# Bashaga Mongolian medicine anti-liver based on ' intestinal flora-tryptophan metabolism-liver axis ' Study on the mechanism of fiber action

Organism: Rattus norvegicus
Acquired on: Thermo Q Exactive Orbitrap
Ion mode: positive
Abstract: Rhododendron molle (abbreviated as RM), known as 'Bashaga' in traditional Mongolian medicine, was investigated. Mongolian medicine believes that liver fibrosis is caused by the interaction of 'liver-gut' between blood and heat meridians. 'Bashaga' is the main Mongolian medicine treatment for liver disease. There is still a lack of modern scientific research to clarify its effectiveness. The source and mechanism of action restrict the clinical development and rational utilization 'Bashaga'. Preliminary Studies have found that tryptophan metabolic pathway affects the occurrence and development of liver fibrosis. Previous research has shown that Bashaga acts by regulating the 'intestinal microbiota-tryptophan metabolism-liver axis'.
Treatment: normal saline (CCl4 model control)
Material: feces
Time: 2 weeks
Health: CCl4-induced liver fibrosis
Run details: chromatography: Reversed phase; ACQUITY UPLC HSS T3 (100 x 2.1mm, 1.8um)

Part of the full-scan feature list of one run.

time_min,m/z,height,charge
3.23,149.0964,8.1e5,-
3.23,149.1328,7.6e5,-
3.23,250.1805,6.2e5,-
3.23,405.2254,5.8e5,-
3.23,255.2111,5.6e5,-
3.23,409.2702,4.2e5,-
3.23,117.0703,4.0e5,-
3.23,167.9989,3.8e5,-
3.23,234.1492,3.5e5,-
3.23,452.2393,3.4e5,-
3.23,433.1501,3.4e5,-
3.23,329.2115,3.1e5,-
3.23,268.1545,3.0e5,-
3.23,147.0807,2.8e5,-
3.23,233.0811,2.3e5,-
3.27,462.2890,2.2e6,-
3.27,484.3026,2.0e6,1
3.27,466.2918,1.2e6,-
3.27,147.1171,1.0e6,-
3.27,252.1597,1.0e6,-
3.27,577.3349,9.4e5,-
3.27,256.1183,8.9e5,-
3.27,667.2974,6.7e5,-
3.27,378.2393,5.9e5,-
3.27,175.1121,5.7e5,-
3.27,167.1070,4.5e5,-
3.27,593.2971,4.4e5,-
3.27,155.0705,4.4e5,-
3.27,271.1542,4.3e5,-
3.27,177.0913,3.7e5,-
3.27,482.2871,3.6e5,-
3.27,153.0913,3.5e5,-
3.27,311.1603,3.5e5,-
3.27,205.1226,3.4e5,-
3.27,195.1019,3.3e5,-
3.27,125.0601,2.7e5,-
3.27,185.1176,2.5e5,-
3.27,664.3226,2.3e5,-
3.27,115.0547,2.2e5,-
3.30,164.5229,1.6e6,-
3.30,398.3072,1.3e6,-
3.30,480.3040,1.1e6,2
3.30,177.1641,9.3e5,-
3.30,401.1599,9.1e5,-
3.30,165.0913,7.5e5,-
3.30,137.0964,7.1e5,-
3.30,363.2171,6.4e5,-
3.30,229.1438,5.8e5,-
3.30,324.0896,5.6e5,-
3.30,265.1439,5.5e5,-
3.30,221.0812,5.2e5,-
3.30,191.0706,4.8e5,-
3.30,459.3441,4.5e5,-
3.30,260.2222,4.5e5,-
3.30,237.0761,4.2e5,-
3.30,189.0913,4.2e5,-
3.30,283.1545,4.1e5,-
3.30,223.0969,2.4e5,-
3.34,235.1079,2.2e6,-
3.34,179.1069,2.0e6,-
3.34,225.1125,1.6e6,-
3.34,338.0689,1.3e6,-
3.34,119.0860,1.3e6,-
3.34,249.0761,9.7e5,-
3.34,275.0553,9.7e5,-
3.34,209.1539,9.1e5,-
3.34,207.1019,9.0e5,-
3.34,429.1177,7.6e5,-
3.34,464.3354,7.3e5,-
3.34,266.1391,6.8e5,-
3.34,151.1121,6.3e5,-
3.34,161.0964,6.1e5,-
3.34,611.3440,6.0e5,-
3.34,227.1645,5.8e5,-
3.34,470.2654,5.6e5,-
3.34,419.1707,4.3e5,-
3.34,163.1484,3.6e5,-
3.34,377.2904,3.1e5,-
3.34,166.9834,2.1e5,-
3.34,130.0866,2.0e5,-
3.37,203.1434,2.3e6,-
3.37,249.1489,2.1e6,-
3.37,221.1539,1.4e6,-
3.37,231.1383,8.3e5,-
3.37,185.1328,3.4e5,-
3.41,191.0818,2.2e6,-
3.41,110.5223,2.1e6,-
3.41,394.2804,1.9e6,-
3.41,109.0229,1.5e6,-
3.41,450.2968,1.3e6,-
3.41,241.1801,1.1e6,-
3.41,158.1907,1.0e6,-
3.41,116.1075,1.0e6,-
3.41,195.9938,7.9e5,-
3.41,346.2593,7.6e5,-
3.41,109.5221,6.9e5,-
3.41,303.1708,6.2e5,-
3.41,446.2942,6.2e5,-
3.41,379.3061,5.7e5,-
3.41,255.1594,5.6e5,-
3.41,330.2642,5.0e5,-
3.41,183.9890,4.7e5,-
3.41,271.0968,3.6e5,-
3.41,193.1591,3.2e5,-
3.41,224.0378,3.2e5,-
3.41,373.2590,2.1e5,-
3.44,234.2068,2.2e6,-
3.44,175.0758,1.6e6,-
3.44,496.3040,1.4e6,-
3.44,341.1025,1.2e6,-
3.44,331.1183,1.1e6,-
3.44,415.3175,1.0e6,1
3.44,205.0863,9.1e5,-
3.44,196.0172,9.0e5,-
3.44,253.1438,8.7e5,-
3.44,390.2856,7.5e5,-
3.44,365.1963,7.1e5,-
3.44,175.1485,4.9e5,-
3.44,532.2697,4.8e5,-
3.44,344.2801,4.6e5,-
3.44,435.2862,4.5e5,-
3.44,214.2169,4.1e5,-
3.44,223.1332,3.5e5,-
3.44,367.2482,3.2e5,-
3.44,347.1856,3.0e5,-
3.44,299.1852,2.9e5,-
3.44,179.1434,2.3e5,-
3.44,257.1751,2.2e5,-
3.48,389.1600,1.4e6,-
3.48,439.3172,1.1e6,-
3.48,313.2376,9.4e5,-
3.48,307.1907,7.5e5,-
3.48,383.2050,7.3e5,-
3.48,591.3186,7.3e5,-
3.48,331.2483,7.2e5,-
3.48,371.2421,7.2e5,-
3.48,207.0654,7.1e5,-
3.48,149.0601,6.9e5,-
3.48,385.2208,6.5e5,-
3.48,416.3375,5.9e5,-
3.48,235.1332,5.8e5,-
3.48,289.1801,5.5e5,-
3.48,371.1133,4.8e5,-
3.48,135.0807,4.4e5,-
3.48,295.1536,3.7e5,-
3.48,625.3599,3.5e5,-
3.48,208.0973,2.6e5,-
3.48,347.1134,2.5e5,-
3.51,195.0656,2.2e6,-
3.51,291.1957,2.2e6,1
3.51,151.0757,1.8e6,-
3.51,134.0604,1.5e6,-
3.51,406.2341,1.4e6,-
3.51,359.1496,1.3e6,-
3.51,371.1495,1.1e6,-
3.51,407.1709,9.2e5,-
3.51,235.0969,8.8e5,-
3.51,448.2806,7.9e5,-
3.51,430.3172,7.0e5,-
3.51,323.1971,5.8e5,-
3.51,432.2966,5.6e5,-
3.51,241.1438,5.5e5,-
3.51,273.1683,5.1e5,-
3.51,336.2536,4.5e5,-
3.51,427.2312,4.0e5,-
3.51,251.1857,2.8e5,-
3.55,251.1281,7.9e5,-
3.55,341.1388,5.3e5,-
3.58,243.0880,2.1e6,-
3.58,249.1125,2.0e6,-
3.58,435.1656,1.3e6,-
3.58,327.1596,1.0e6,-
3.58,429.0953,1.0e6,-
3.58,417.1550,9.9e5,-
3.58,319.2269,9.2e5,-
3.58,345.1339,8.8e5,-
3.58,655.3225,8.0e5,-
3.58,273.2216,6.3e5,-
3.58,472.2435,5.6e5,-
3.58,443.2182,5.5e5,-
3.58,312.2254,5.0e5,-
3.58,153.0549,3.6e5,-
3.58,133.0651,3.5e5,-
3.58,125.0965,3.4e5,-
3.58,123.0808,3.1e5,-
3.62,422.2291,1.8e6,-
3.62,494.3113,1.7e6,-
3.62,197.1176,1.6e6,-
3.62,321.1812,1.5e6,-
3.62,905.3945,1.3e6,1
3.62,331.2271,1.1e6,-
3.62,669.2519,1.1e6,-
3.62,329.1388,1.0e6,-
3.62,347.2432,1.0e6,-
3.62,411.1919,9.3e5,-
3.62,413.2519,9.0e5,-
3.62,225.0760,9.0e5,-
3.62,883.4126,8.8e5,1
3.62,247.1696,7.8e5,-
3.62,265.1801,7.6e5,-
3.62,315.2323,7.2e5,-
3.62,349.2011,6.4e5,-
3.62,233.1176,5.2e5,-
3.62,233.0811,5.0e5,-
3.62,283.1907,5.0e5,-
3.62,436.2695,4.9e5,-
3.62,161.0600,4.8e5,-
3.62,323.1852,4.8e5,-
3.62,375.2647,4.6e5,-
3.62,405.1552,4.5e5,-
3.62,263.1282,4.4e5,-
3.62,339.1799,4.1e5,-
3.62,341.1958,4.0e5,-
3.62,376.2115,3.8e5,-
3.62,409.2206,3.8e5,-
3.62,245.1539,3.8e5,-
3.62,247.1333,3.7e5,-
3.62,407.2049,3.3e5,-
3.62,217.1227,3.3e5,-
3.62,425.2151,2.9e5,-
3.62,217.1591,2.7e5,-
3.62,215.1434,2.5e5,-
3.62,311.1853,2.5e5,-
3.62,469.2930,2.5e5,-
3.66,653.3071,1.3e6,1
3.66,219.1383,1.1e6,-
3.66,424.1968,9.7e5,-
3.66,269.2114,8.7e5,-
3.66,463.1840,8.6e5,-
3.66,421.3066,7.9e5,-
3.66,326.1964,6.4e5,-
3.66,239.0553,5.2e5,-
3.66,477.3210,2.8e5,-
3.66,565.3721,2.6e5,-
3.69,367.2101,2.1e6,1
3.69,399.1419,1.7e6,-
3.69,267.1383,1.5e6,-
3.69,413.3020,1.5e6,1
3.69,909.4259,1.2e6,-
3.69,567.1867,1.1e6,1
3.69,327.2168,1.1e6,-
3.69,359.2695,1.0e6,-
3.69,251.2008,9.8e5,-
3.69,325.2741,9.5e5,-
3.69,419.2912,8.9e5,-
3.69,467.2762,8.7e5,-
3.69,517.3287,8.5e5,-
3.69,661.2730,7.6e5,-
3.69,323.2583,7.0e5,-
3.69,237.1488,7.0e5,-
3.69,389.1234,6.2e5,-
3.69,186.2219,6.0e5,-
3.69,457.3315,5.6e5,-
3.69,321.1696,5.0e5,-
3.69,297.1694,5.0e5,-
3.69,399.2721,4.9e5,-
3.69,430.2260,4.7e5,-
3.69,623.2965,4.5e5,-
3.69,343.1183,4.5e5,-
3.69,109.1017,3.8e5,-
3.69,457.2955,3.4e5,-
3.69,297.2217,3.3e5,-
3.69,305.1752,3.0e5,-
3.69,334.2098,2.8e5,-
3.69,357.2062,2.8e5,-
3.69,123.1172,2.7e5,-
3.69,155.1069,2.6e5,-
3.69,107.0497,2.4e5,-
3.69,357.1341,2.4e5,-
3.69,381.1901,2.2e5,-
3.73,394.1865,2.0e6,-
3.73,432.2419,1.6e6,1
3.73,480.3177,1.5e6,1
3.73,363.1804,1.4e6,-
3.73,181.0861,1.3e6,-
3.73,639.2914,1.2e6,-
3.73,403.3536,1.2e6,-
3.73,335.2219,1.1e6,1
3.73,239.1279,1.0e6,-
3.73,657.2899,9.6e5,-
3.73,411.2358,8.9e5,-
3.73,887.4444,8.4e5,-
3.73,585.1969,7.3e5,-
3.73,281.1750,6.4e5,-
3.73,607.1791,6.4e5,-
3.73,263.1645,6.0e5,-
3.73,221.1175,5.8e5,-
3.73,249.1851,5.6e5,-
3.73,391.2100,5.0e5,-
3.73,345.3004,4.7e5,-
3.73,607.3134,4.7e5,-
3.73,363.3110,4.3e5,-
3.73,203.1070,3.7e5,-
3.73,627.3391,3.6e5,-
3.73,375.2168,3.6e5,-
3.73,289.2164,3.2e5,-
3.73,563.3556,3.0e5,-
3.73,433.2204,2.8e5,-
3.76,130.0654,2.2e6,-
3.76,176.0709,1.8e6,-
3.76,262.2379,1.8e6,-
3.76,255.0654,1.2e6,-
3.76,267.1957,5.0e5,-
3.80,211.0967,1.8e6,-
3.80,405.2639,1.2e6,1
3.80,655.2722,9.0e5,-
3.80,339.2533,8.7e5,-
3.80,317.2114,7.0e5,-
3.80,405.1907,6.4e5,-
3.80,442.7119,5.9e5,-
3.80,414.2311,4.0e5,-
3.80,315.1227,3.9e5,-
3.80,427.2054,3.9e5,-
3.80,271.2060,3.8e5,-
3.80,449.3266,3.3e5,-
3.80,561.3403,2.1e5,-
3.83,375.1806,1.8e6,-
3.83,609.3286,1.5e6,-
3.83,190.0502,1.4e6,-
3.83,387.2532,1.2e6,-
3.83,239.1643,1.2e6,-
3.83,393.1911,1.2e6,-
3.83,501.3067,1.0e6,-
3.83,365.2326,1.0e6,-
3.83,333.2427,9.5e5,-
3.83,429.3000,8.0e5,-
3.83,139.1119,7.7e5,-
3.83,447.3109,6.5e5,-
3.83,273.1851,5.9e5,-
3.83,359.2581,5.6e5,-
3.83,498.3253,5.6e5,-
3.83,425.2516,5.2e5,-
3.83,351.2321,5.0e5,-
3.83,315.1958,4.7e5,-
3.83,514.3206,4.7e5,-
3.83,341.2475,4.1e5,-
3.83,423.2886,3.7e5,-
3.83,111.5222,3.7e5,-
3.83,456.3194,3.6e5,-
3.83,404.2524,3.3e5,-
3.83,406.3798,2.7e5,-
3.87,287.0914,1.8e6,-
3.87,281.1384,1.1e6,-
3.87,429.1522,1.1e6,-
3.87,440.1942,9.3e5,-
3.87,341.2692,7.7e5,-
3.87,293.1861,4.6e5,-
3.87,901.3650,3.6e5,-
3.87,461.2895,3.0e5,-
3.87,171.1171,1.7e5,-
3.91,305.1859,1.9e6,-
3.91,617.2492,1.6e6,1
3.91,178.0862,1.5e6,-
3.91,132.0809,1.2e6,-
3.91,373.3059,1.1e6,-
3.91,321.2426,9.8e5,-
3.91,369.2425,7.1e5,-
3.91,645.2541,6.2e5,-
3.91,305.2477,5.3e5,-
3.91,419.1704,2.8e5,-
3.91,261.1851,2.5e5,-
3.94,353.2476,2.3e6,1
3.94,249.1123,1.7e6,-
3.94,200.2553,1.1e6,-
3.94,384.2382,1.1e6,-
3.94,269.2112,9.7e5,-
3.94,613.3594,9.5e5,1
3.94,200.3141,9.5e5,-
3.94,269.1746,8.0e5,-
3.94,385.2379,5.5e5,-
3.94,250.1159,5.0e5,-
3.94,461.3265,4.6e5,-
3.94,385.1285,4.2e5,-
3.94,475.3055,4.1e5,-
3.94,317.2479,3.9e5,-
3.94,143.0857,2.3e5,-
3.98,347.2430,1.9e6,-
3.98,473.3265,1.9e6,1
3.98,329.2322,1.8e6,-
3.98,363.2532,1.5e6,-
3.98,401.1610,1.5e6,-
3.98,455.3157,1.3e6,-
3.98,403.2484,1.1e6,-
3.98,333.2062,1.0e6,-
3.98,445.2952,7.0e5,-
3.98,287.2006,6.6e5,-
3.98,299.2370,6.0e5,-
3.98,257.1900,5.7e5,-
3.98,417.2253,5.5e5,-
3.98,607.2153,5.0e5,-
3.98,401.2685,4.8e5,-
3.98,547.3609,4.3e5,-
3.98,473.2902,2.7e5,-
3.98,263.2009,2.6e5,-
4.01,408.3951,1.8e6,1
4.01,471.3474,6.3e5,-
4.01,643.2379,5.7e5,-
4.01,417.2636,5.7e5,-
4.01,123.0407,5.1e5,-
4.01,359.2218,4.5e5,-
